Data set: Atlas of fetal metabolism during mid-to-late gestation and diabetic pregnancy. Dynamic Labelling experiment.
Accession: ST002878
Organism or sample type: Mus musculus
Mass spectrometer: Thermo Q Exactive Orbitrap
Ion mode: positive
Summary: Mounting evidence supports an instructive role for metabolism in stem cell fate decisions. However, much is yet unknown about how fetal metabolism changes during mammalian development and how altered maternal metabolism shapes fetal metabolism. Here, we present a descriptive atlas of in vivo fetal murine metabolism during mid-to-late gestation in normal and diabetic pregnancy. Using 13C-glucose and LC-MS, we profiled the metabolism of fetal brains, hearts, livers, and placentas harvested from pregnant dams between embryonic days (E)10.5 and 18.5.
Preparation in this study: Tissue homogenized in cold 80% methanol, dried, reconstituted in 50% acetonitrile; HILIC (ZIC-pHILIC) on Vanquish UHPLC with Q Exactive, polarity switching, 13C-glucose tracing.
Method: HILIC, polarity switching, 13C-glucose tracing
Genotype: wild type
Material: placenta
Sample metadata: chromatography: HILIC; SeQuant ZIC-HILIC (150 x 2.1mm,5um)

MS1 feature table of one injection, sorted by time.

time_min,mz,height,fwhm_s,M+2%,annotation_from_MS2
0.68,114.091,1.8e5,43,-,
1.01,104.071,1.6e5,43,-,
1.18,104.071,1.7e5,17,-,
1.62,504.323,4.6e6,13,5,
1.62,487.296,1.4e6,13,-,
1.62,509.278,1.9e5,13,-,
1.73,806.567,1.3e5,15,-,
1.77,282.278,2.4e8,12,2,
1.77,280.263,4.2e7,12,3,
1.77,563.550,2.7e7,12,8,
1.77,256.263,1.5e7,9,-,
1.77,284.294,8.8e6,12,-,
1.77,263.237,6.4e6,12,-,C18H31O+
1.77,561.534,6.0e6,12,-,
1.77,265.252,6.0e6,12,-,
1.77,537.534,3.5e6,12,-,C34H69N2O2+
1.77,247.242,2.0e6,12,-,C18H31+
1.77,245.226,1.8e6,12,-,
1.77,387.179,1.2e6,9,-,
1.77,310.310,8.6e5,12,-,
1.77,198.185,7.3e5,12,-,
1.77,184.169,6.5e5,12,-,
1.77,170.154,5.7e5,12,-,
1.77,559.519,5.0e5,12,-,
1.77,212.201,4.8e5,12,-,
1.77,70.569,4.7e5,12,-,
1.77,156.138,4.6e5,12,-,
1.77,142.122,4.6e5,12,-,
1.77,782.568,4.5e5,15,26,
1.77,226.216,3.9e5,12,-,
1.77,297.290,3.6e5,9,-,
1.77,149.132,3.5e5,19,-,
1.77,163.148,3.4e5,12,-,
1.77,304.260,3.3e5,12,-,
1.77,135.117,3.1e5,15,-,
1.77,240.232,3.0e5,12,-,
1.77,312.325,2.6e5,12,-,
1.77,182.154,2.5e5,25,-,
1.77,285.205,2.5e5,12,-,
1.77,135.080,2.5e5,12,-,
1.77,758.568,2.4e5,15,-,PC 34:2; C42H80NO8P [M+H]+
1.77,196.169,2.3e5,19,-,
1.77,153.091,2.2e5,12,-,
1.77,72.044,2.2e5,9,-,
1.77,165.164,2.1e5,12,-,
1.77,128.107,2.1e5,12,-,
1.77,83.085,2.0e5,12,-,
1.77,760.583,2.0e5,15,-,
1.77,123.117,2.0e5,22,-,
1.77,105.070,1.9e5,15,-,
1.77,177.164,1.8e5,12,-,
1.77,224.200,1.8e5,12,-,
1.77,810.598,1.8e5,19,-,PC 38:4; C46H84NO8P [M+H]+
1.77,188.128,1.6e5,12,-,
1.77,151.148,1.5e5,12,-,
1.77,210.185,1.5e5,15,-,
1.77,338.341,1.4e5,18,-,C22H44NO+
1.77,191.179,1.4e5,9,-,
1.77,734.567,1.4e5,19,-,
1.77,153.127,1.3e5,12,-,
1.77,181.158,1.3e5,12,-,
1.77,415.211,1.3e5,18,-,
1.77,133.101,1.2e5,25,-,
1.77,137.132,1.2e5,15,-,
1.82,296.258,4.7e6,12,-,C18H34NO2+
1.82,298.273,4.4e6,12,-,C18H36NO2+
1.82,316.284,2.3e6,12,-,
1.82,278.248,2.3e6,12,-,
1.82,228.232,2.0e6,12,-,
1.82,314.268,1.6e6,9,-,
1.82,279.231,6.6e5,12,-,
1.82,703.573,6.5e5,16,-,
1.82,257.174,5.4e5,9,-,
1.82,308.221,4.3e5,16,-,
1.82,271.190,4.3e5,12,-,
1.82,261.221,3.9e5,12,-,
1.82,243.183,3.2e5,12,-,
1.82,283.117,2.5e5,12,-,
1.82,701.557,2.4e5,9,-,
1.82,281.247,1.8e5,12,-,
1.82,255.159,1.7e5,9,-,
1.82,254.247,1.6e5,12,-,
1.82,275.200,1.5e5,13,-,
1.82,111.081,1.4e5,25,-,
1.82,299.258,1.3e5,12,-,
1.87,294.242,2.1e6,13,-,
1.87,292.226,1.4e6,16,-,
1.87,276.232,1.1e6,13,-,
1.87,200.201,1.1e6,9,-,
1.87,310.237,7.1e5,13,-,
1.87,312.252,6.2e5,16,-,
1.87,328.247,5.9e5,10,-,
1.87,243.159,5.7e5,10,-,
1.87,163.133,3.7e5,10,-,
1.87,277.216,2.5e5,13,-,
1.87,242.175,2.4e5,16,-,
1.87,241.179,1.8e5,10,-,
1.87,326.232,1.7e5,13,-,
1.87,274.216,1.4e5,13,-,
1.93,496.339,1.4e7,13,-,LPC 16:0; C24H50NO7P [M+H]+
1.93,524.370,4.4e6,10,-,
1.93,172.133,1.9e6,13,-,
1.93,520.339,1.3e6,13,-,
1.93,522.355,1.3e6,10,-,
1.93,544.339,1.0e6,10,-,
1.93,109.101,9.5e5,22,-,
1.93,400.341,9.3e5,13,-,
1.93,372.310,8.3e5,10,-,
1.93,155.106,8.1e5,16,-,
1.93,226.180,6.5e5,10,-,
1.93,186.149,4.1e5,10,-,
1.93,79.022,3.5e5,51,-,
1.93,195.138,3.5e5,13,-,
1.93,173.117,3.0e5,13,-,
1.93,345.205,2.2e5,10,-,
1.93,169.122,1.4e5,13,-,
1.98,224.164,2.3e6,13,-,
1.98,212.164,1.7e6,13,-,
1.98,207.138,9.7e5,13,-,
1.98,170.154,9.3e5,9,-,
1.98,245.185,5.8e5,10,-,
1.98,179.143,2.8e5,22,-,
1.98,189.127,2.5e5,13,-,
1.98,123.080,1.9e5,25,-,
1.98,119.086,1.8e5,28,-,
1.98,161.132,1.6e5,22,-,
1.98,137.096,1.3e5,22,-,
2.03,201.159,5.2e7,9,-,
2.03,184.133,3.3e7,9,-,
2.03,156.138,6.2e6,9,-,
2.03,121.101,2.4e6,9,-,
2.03,139.111,2.3e6,9,-,
2.03,166.122,2.3e6,9,-,
2.03,203.139,1.6e6,9,-,
2.03,192.159,1.6e6,9,-,
2.03,198.149,1.1e6,13,-,
2.03,149.096,7.2e5,13,-,
2.03,223.141,6.8e5,9,-,
2.03,167.106,6.4e5,13,-,
2.03,118.065,6.1e5,13,-,
2.03,217.154,5.5e5,13,-,
2.03,302.195,4.3e5,15,-,
2.03,202.143,4.2e5,13,-,
2.03,226.143,4.1e5,13,-,
2.03,120.081,3.3e5,13,-,
2.03,210.149,3.2e5,13,-,
2.03,158.117,2.9e5,13,-,
2.03,229.154,2.7e5,9,-,
2.03,196.133,2.6e5,13,-,
2.03,315.133,2.5e5,9,-,
2.03,131.085,2.4e5,13,-,
2.03,168.138,2.4e5,16,-,
2.03,160.133,2.2e5,16,-,
2.03,86.097,2.1e5,13,-,
2.03,244.154,1.9e5,13,-,
2.03,99.056,1.8e5,9,-,
2.03,237.123,1.6e5,13,-,
2.03,214.143,1.6e5,13,-,
2.03,228.159,1.4e5,19,-,
2.03,169.086,1.4e5,25,-,
2.03,183.101,1.4e5,13,-,
2.03,209.117,1.3e5,13,-,
2.03,199.096,1.3e5,9,-,
2.03,238.143,1.2e5,13,-,
2.03,97.065,1.2e5,25,-,
2.03,185.117,1.2e5,19,-,
2.09,170.117,6.8e6,13,-,
2.09,142.122,1.7e6,13,-,
2.09,124.112,1.0e6,13,-,
2.09,188.128,1.0e6,13,-,
2.09,304.211,6.0e5,10,-,
2.09,260.185,5.6e5,10,-,
2.09,153.091,5.6e5,13,-,
2.09,187.144,5.6e5,16,-,
2.09,125.096,4.9e5,13,-,
2.09,135.080,4.2e5,13,-,
2.09,107.086,3.6e5,13,-,
2.09,210.110,3.5e5,10,-,
2.09,144.065,2.4e5,32,-,
2.09,192.069,1.7e5,10,-,
2.14,212.095,1.1e7,38,4,C7H18NO4S+
2.14,171.113,1.1e6,50,-,C8H15N2O2+
2.14,234.077,8.5e5,32,-,
2.14,104.071,3.1e5,122,-,C4H10NO2+
2.14,258.169,2.3e5,25,-,
2.14,233.149,2.1e5,25,-,
2.14,250.050,2.0e5,32,-,
2.14,194.084,1.3e5,151,-,
2.14,193.094,1.3e5,32,-,
2.19,114.091,9.2e5,19,-,
2.19,79.022,3.4e5,102,-,
2.30,181.026,3.4e5,16,-,C5H10O5P+
2.35,100.076,1.3e5,66,-,
2.40,298.096,6.9e5,23,4,5'-methylthioadenosine; C11H15N5O3S [M+H]+
2.40,148.042,1.3e5,48,10,
2.62,136.039,1.8e5,22,-,
2.62,124.052,1.4e5,19,-,
2.62,123.051,1.4e5,19,-,
2.62,123.059,1.3e5,19,-,
2.67,123.055,1.8e7,19,-,
